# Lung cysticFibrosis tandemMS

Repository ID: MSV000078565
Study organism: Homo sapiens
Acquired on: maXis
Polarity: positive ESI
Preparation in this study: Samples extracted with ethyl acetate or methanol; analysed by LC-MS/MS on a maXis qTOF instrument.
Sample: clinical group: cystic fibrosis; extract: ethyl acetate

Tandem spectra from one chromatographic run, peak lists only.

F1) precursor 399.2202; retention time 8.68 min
163.988 | 70; 183.087 | 64; 232.099 | 81; 242.010 | 54; 247.013 | 84; 249.119 | 73; 281.206 | 54; 296.193 | 59; 309.260 | 72; 313.203 | 45; 315.717 | 65; 327.192 | 50; 329.253 | 57; 339.226 | 100; 339.296 | 68; 343.178 | 57; 356.055 | 58; 357.186 | 50; 364.263 | 59; 377.953 | 54; 379.773 | 93; 397.235 | 70

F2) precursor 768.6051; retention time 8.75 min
120.965 | 10; 133.083 | 9; 183.957 | 10; 184.072 | 100; 195.000 | 16; 219.119 | 9; 226.956 | 9; 240.231 | 9; 313.269 | 17; 347.165 | 10; 424.909 | 9; 433.237 | 14; 441.317 | 10; 459.246 | 9; 537.589 | 11; 635.930 | 12; 636.422 | 10; 639.422 | 11; 754.530 | 11; 761.782 | 10; 765.983 | 12; 766.570 | 19

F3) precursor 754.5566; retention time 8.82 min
105.975 | 11; 126.005 | 12; 146.981 | 10; 170.092 | 9; 184.073 | 100; 226.945 | 9; 254.051 | 11; 274.184 | 9; 335.248 | 9; 339.286 | 30; 344.930 | 9; 391.931 | 9; 480.925 | 9; 550.373 | 9; 550.493 | 15; 551.596 | 9; 558.867 | 9; 672.324 | 10; 721.407 | 10; 730.918 | 9; 750.442 | 13; 752.557 | 16

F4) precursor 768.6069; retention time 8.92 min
104.106 | 7; 119.086 | 6; 184.072 | 100; 195.005 | 11; 198.980 | 6; 263.237 | 6; 271.077 | 6; 313.272 | 9; 351.233 | 6; 433.230 | 16; 434.237 | 6; 466.308 | 6; 563.543 | 6; 565.557 | 7; 601.511 | 6; 621.078 | 7; 627.531 | 6; 702.377 | 6; 703.395 | 7; 709.513 | 13; 764.606 | 6; 766.577 | 21

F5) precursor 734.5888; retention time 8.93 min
98.983 | 4; 104.113 | 5; 110.109 | 5; 125.002 | 7; 166.061 | 4; 184.047 | 4; 184.073 | 100; 185.079 | 5; 186.080 | 5; 218.201 | 4; 281.149 | 4; 329.661 | 4; 339.296 | 7; 340.294 | 5; 371.226 | 5; 392.313 | 4; 458.372 | 4; 458.862 | 4; 487.439 | 5; 721.823 | 6; 730.567 | 5; 732.557 | 25

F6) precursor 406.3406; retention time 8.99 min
109.105 | 48; 129.131 | 37; 161.137 | 43; 169.095 | 40; 184.073 | 95; 196.872 | 32; 212.969 | 37; 219.213 | 39; 238.037 | 39; 247.178 | 32; 262.256 | 39; 265.961 | 32; 280.046 | 37; 284.283 | 35; 296.190 | 41; 315.226 | 32; 340.187 | 36; 349.188 | 34; 360.326 | 100; 386.263 | 37; 386.760 | 50; 397.987 | 33

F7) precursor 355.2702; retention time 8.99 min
125.149 | 72; 195.118 | 100; 202.764 | 66; 242.078 | 95; 288.928 | 66; 290.177 | 69; 293.126 | 82; 298.251 | 79; 305.159 | 90; 318.668 | 74; 332.303 | 66; 333.276 | 74; 353.073 | 70; 353.273 | 80

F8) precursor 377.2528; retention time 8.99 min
127.147 | 67; 144.087 | 73; 238.114 | 96; 250.187 | 66; 254.866 | 60; 264.270 | 53; 295.194 | 69; 303.958 | 57; 306.896 | 61; 307.157 | 76; 307.276 | 51; 310.030 | 64; 316.281 | 66; 325.244 | 54; 345.240 | 83; 374.291 | 56; 375.123 | 100; 375.209 | 89; 375.246 | 50; 375.296 | 50

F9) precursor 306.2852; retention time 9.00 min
123.114 | 31; 127.073 | 29; 142.843 | 39; 174.140 | 33; 191.770 | 50; 193.878 | 37; 204.013 | 48; 205.191 | 29; 236.236 | 35; 239.091 | 36; 241.176 | 36; 248.187 | 40; 261.966 | 44; 273.835 | 52; 287.125 | 39; 304.260 | 100; 304.292 | 49

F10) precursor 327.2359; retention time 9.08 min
96.087 | 39; 98.085 | 44; 107.950 | 38; 137.137 | 49; 140.117 | 41; 153.147 | 41; 163.153 | 70; 166.166 | 41; 171.145 | 52; 178.170 | 46; 193.200 | 38; 195.185 | 44; 199.202 | 44; 210.197 | 47; 225.081 | 44; 248.246 | 100; 252.876 | 45; 257.768 | 38; 265.249 | 97; 266.255 | 96; 284.300 | 60; 285.293 | 39

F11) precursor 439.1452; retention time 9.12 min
119.060 | 19; 146.981 | 19; 150.961 | 21; 172.116 | 100; 173.117 | 38; 178.117 | 24; 181.050 | 20; 204.089 | 21; 205.088 | 19; 213.931 | 26; 219.175 | 23; 221.185 | 22; 234.034 | 19; 287.018 | 19; 333.883 | 20; 339.234 | 20; 384.042 | 24; 393.161 | 19; 396.422 | 19; 412.793 | 21; 415.355 | 21; 437.235 | 99

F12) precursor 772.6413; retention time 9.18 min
109.102 | 7; 137.130 | 6; 137.912 | 7; 158.970 | 6; 166.061 | 6; 173.024 | 6; 183.906 | 6; 184.072 | 100; 185.076 | 11; 292.977 | 7; 339.290 | 90; 340.291 | 26; 341.297 | 9; 449.265 | 7; 591.961 | 6; 596.418 | 8; 601.521 | 17; 603.519 | 9; 756.548 | 7; 769.596 | 7; 770.530 | 8; 770.591 | 9
